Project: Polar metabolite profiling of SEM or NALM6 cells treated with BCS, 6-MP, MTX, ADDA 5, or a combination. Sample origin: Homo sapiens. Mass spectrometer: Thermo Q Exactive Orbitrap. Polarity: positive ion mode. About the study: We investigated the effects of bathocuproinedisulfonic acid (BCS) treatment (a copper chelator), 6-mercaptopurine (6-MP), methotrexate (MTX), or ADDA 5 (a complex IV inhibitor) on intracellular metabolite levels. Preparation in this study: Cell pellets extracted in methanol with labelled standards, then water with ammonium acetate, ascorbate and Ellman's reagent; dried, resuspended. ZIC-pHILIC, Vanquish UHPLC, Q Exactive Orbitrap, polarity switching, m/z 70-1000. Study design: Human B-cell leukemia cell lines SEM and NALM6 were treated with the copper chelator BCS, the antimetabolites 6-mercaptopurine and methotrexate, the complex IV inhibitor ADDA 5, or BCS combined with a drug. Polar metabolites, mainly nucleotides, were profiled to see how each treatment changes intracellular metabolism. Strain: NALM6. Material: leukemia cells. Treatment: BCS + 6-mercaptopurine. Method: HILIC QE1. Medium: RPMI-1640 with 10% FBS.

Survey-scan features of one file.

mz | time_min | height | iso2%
303.082 | 5.04 | 1.4e5 | -
163.071 | 5.04 | 1.3e5 | -
254.084 | 5.04 | 1.2e5 | -
159.091 | 5.04 | 1.1e5 | -
386.073 | 5.04 | 9.7e4 | -
216.075 | 5.06 | 3.6e5 | -
203.092 | 5.06 | 2.8e5 | -
203.094 | 5.06 | 2.1e5 | -
305.133 | 5.06 | 1.8e5 | -
236.053 | 5.06 | 1.6e5 | -
144.080 | 5.06 | 1.4e5 | -
381.171 | 5.06 | 1.2e5 | -
198.185 | 5.06 | 1.1e5 | -
199.144 | 5.06 | 9.6e4 | -
340.113 | 5.09 | 7.7e5 | -
286.103 | 5.09 | 6.3e5 | -
366.075 | 5.09 | 5.2e5 | -
162.055 | 5.09 | 4.5e5 | -
124.039 | 5.09 | 2.4e5 | -
131.081 | 5.09 | 2.0e5 | -
239.138 | 5.09 | 1.8e5 | -
195.037 | 5.09 | 1.8e5 | -
213.098 | 5.09 | 1.8e5 | -
412.389 | 5.09 | 1.8e5 | -
268.102 | 5.09 | 1.6e5 | -
537.190 | 5.09 | 1.4e5 | -
251.185 | 5.09 | 1.4e5 | -
330.336 | 5.09 | 1.3e5 | -
134.060 | 5.09 | 1.3e5 | -
348.064 | 5.09 | 1.2e5 | -
362.107 | 5.09 | 1.2e5 | -
150.026 | 5.09 | 1.1e5 | -
735.571 | 5.09 | 1.1e5 | -
254.065 | 5.09 | 1.0e5 | -
238.068 | 5.09 | 8.9e4 | -
836.915 | 5.12 | 5.6e5 | 28
216.097 | 5.12 | 3.6e5 | -
375.103 | 5.12 | 3.0e5 | -
242.082 | 5.12 | 3.0e5 | -
273.107 | 5.12 | 2.8e5 | -
113.023 | 5.12 | 2.4e5 | -
204.099 | 5.12 | 2.3e5 | -
320.060 | 5.12 | 2.2e5 | -
156.077 | 5.12 | 2.0e5 | -
118.065 | 5.12 | 1.9e5 | -
203.139 | 5.12 | 1.8e5 | -
152.070 | 5.12 | 1.7e5 | -
228.232 | 5.12 | 1.5e5 | -
456.916 | 5.12 | 1.5e5 | -
199.983 | 5.12 | 1.4e5 | -
109.052 | 5.12 | 1.3e5 | -
467.090 | 5.12 | 1.3e5 | -
234.077 | 5.12 | 1.1e5 | -
196.079 | 5.12 | 1.1e5 | -
135.055 | 5.12 | 1.0e5 | -
117.066 | 5.12 | 1.0e5 | -
258.097 | 5.12 | 1.0e5 | -
210.087 | 5.12 | 9.7e4 | -
852.888 | 5.14 | 2.3e5 | -
374.119 | 5.14 | 1.5e5 | -
283.092 | 5.14 | 1.2e5 | -
330.129 | 5.14 | 1.0e5 | -
202.082 | 5.17 | 1.5e5 | -
201.050 | 5.17 | 1.5e5 | -
416.001 | 5.17 | 9.9e4 | -
319.065 | 5.20 | 8.8e5 | -
160.060 | 5.20 | 3.7e5 | -
137.034 | 5.20 | 1.5e5 | -
239.102 | 5.20 | 1.1e5 | -
733.556 | 5.20 | 1.1e5 | -
461.358 | 5.22 | 2.8e5 | -
221.092 | 5.22 | 1.3e5 | -
124.097 | 5.22 | 1.3e5 | -
255.061 | 5.22 | 1.1e5 | -
521.196 | 5.22 | 1.1e5 | -
444.379 | 5.28 | 3.8e5 | -
440.943 | 5.28 | 3.5e5 | -
525.280 | 5.28 | 1.1e5 | -
143.081 | 5.30 | 8.4e5 | -
721.506 | 5.30 | 5.6e5 | -
119.081 | 5.30 | 5.5e5 | -
82.052 | 5.30 | 5.4e5 | -
435.219 | 5.30 | 4.4e5 | -
154.097 | 5.30 | 4.1e5 | -
178.050 | 5.30 | 3.5e5 | -
370.167 | 5.30 | 3.2e5 | -
231.108 | 5.30 | 2.8e5 | -
329.134 | 5.30 | 2.6e5 | -
129.102 | 5.30 | 2.6e5 | -
205.191 | 5.30 | 1.9e5 | -
158.117 | 5.30 | 1.8e5 | -
438.124 | 5.30 | 1.8e5 | -
117.102 | 5.30 | 1.7e5 | -
336.064 | 5.30 | 1.6e5 | -
200.183 | 5.30 | 1.4e5 | -
239.148 | 5.30 | 1.3e5 | -
112.075 | 5.30 | 1.1e5 | -
343.147 | 5.30 | 1.1e5 | -
279.058 | 5.30 | 1.1e5 | -
214.180 | 5.30 | 1.1e5 | -
168.113 | 5.30 | 1.0e5 | -
257.113 | 5.30 | 9.5e4 | -
147.091 | 5.30 | 9.0e4 | -
165.113 | 5.30 | 8.8e4 | -
113.034 | 5.30 | 8.6e4 | -
438.220 | 5.33 | 4.3e5 | -
383.101 | 5.33 | 2.7e5 | -
292.113 | 5.33 | 1.9e5 | -
205.118 | 5.33 | 1.9e5 | -
214.082 | 5.33 | 1.2e5 | -
353.090 | 5.33 | 1.0e5 | -
197.044 | 5.33 | 9.1e4 | -
172.141 | 5.33 | 8.1e4 | -
150.127 | 5.33 | 6.8e4 | -
192.138 | 5.38 | 1.2e5 | -
348.064 | 5.38 | 9.9e4 | -
433.331 | 5.38 | 9.7e4 | -
189.087 | 5.41 | 4.8e5 | -
300.118 | 5.41 | 1.1e5 | -
287.123 | 5.44 | 2.4e5 | -
445.382 | 5.44 | 1.3e5 | -
72.044 | 5.46 | 2.8e5 | -
138.076 | 5.46 | 1.5e5 | -
158.081 | 5.46 | 1.1e5 | -
129.066 | 5.46 | 1.1e5 | -
202.108 | 5.46 | 1.0e5 | -
273.058 | 5.46 | 8.3e4 | -
349.123 | 5.49 | 1.4e5 | -
290.240 | 5.49 | 1.1e5 | -
359.371 | 5.49 | 9.7e4 | -
130.086 | 5.49 | 9.1e4 | -
462.361 | 5.49 | 8.9e4 | -
341.047 | 5.52 | 2.5e5 | -
221.085 | 5.52 | 1.3e5 | -
370.124 | 5.52 | 9.1e4 | -
305.097 | 5.52 | 8.1e4 | -
237.196 | 5.55 | 6.9e5 | -
160.133 | 5.55 | 5.3e5 | -
410.101 | 5.55 | 1.4e5 | -
436.222 | 5.55 | 1.3e5 | -
452.246 | 5.55 | 1.3e5 | -
403.117 | 5.55 | 1.1e5 | -
140.070 | 5.55 | 1.0e5 | -
184.072 | 5.55 | 8.6e4 | -
339.129 | 5.57 | 6.3e5 | -
276.107 | 5.57 | 3.2e5 | -
287.150 | 5.57 | 1.7e5 | -
177.087 | 5.57 | 1.6e5 | -
307.113 | 5.57 | 1.3e5 | -
194.117 | 5.57 | 1.1e5 | -
367.059 | 5.57 | 1.1e5 | -
202.082 | 5.57 | 1.1e5 | -
270.058 | 5.57 | 1.0e5 | -
525.280 | 5.57 | 1.0e5 | -
160.097 | 5.57 | 1.0e5 | -
356.108 | 5.57 | 9.9e4 | -
344.097 | 5.57 | 9.8e4 | -
255.097 | 5.57 | 9.7e4 | -
381.171 | 5.57 | 9.2e4 | -
319.113 | 5.57 | 9.1e4 | -
409.085 | 5.57 | 6.7e4 | -
246.108 | 5.60 | 2.8e5 | -
218.065 | 5.60 | 2.3e5 | -
275.074 | 5.60 | 1.7e5 | -
132.065 | 5.60 | 1.5e5 | -
203.074 | 5.60 | 1.3e5 | -
410.073 | 5.60 | 1.2e5 | -
169.097 | 5.60 | 1.1e5 | -
386.073 | 5.60 | 1.1e5 | -
380.118 | 5.60 | 9.7e4 | -
388.134 | 5.60 | 8.8e4 | -
152.056 | 5.63 | 5.7e5 | -
295.053 | 5.63 | 4.1e5 | -
150.076 | 5.63 | 1.7e5 | -
428.084 | 5.63 | 1.6e5 | -
191.066 | 5.63 | 1.2e5 | -
210.060 | 5.63 | 1.2e5 | -
257.113 | 5.63 | 9.3e4 | -
188.091 | 5.63 | 9.1e4 | -
192.050 | 5.65 | 4.3e5 | -
146.044 | 5.65 | 3.2e5 | -
246.097 | 5.65 | 2.5e5 | -
282.132 | 5.65 | 1.2e5 | -
152.070 | 5.65 | 7.9e4 | -
124.082 | 5.68 | 9.5e5 | -
72.081 | 5.68 | 6.8e5 | -
77.091 | 5.71 | 8.2e5 | -
119.089 | 5.71 | 2.9e5 | -
124.072 | 5.71 | 1.4e5 | -
135.080 | 5.71 | 1.2e5 | -
279.090 | 5.71 | 9.6e4 | -
133.079 | 5.71 | 9.4e4 | -
274.074 | 5.71 | 8.4e4 | -
316.042 | 5.73 | 1.8e5 | -
190.049 | 5.73 | 1.8e5 | -
134.117 | 5.73 | 1.6e5 | -
239.102 | 5.73 | 1.3e5 | -
295.113 | 5.73 | 8.4e4 | -
185.164 | 5.73 | 8.0e4 | -
299.084 | 5.76 | 5.4e5 | -
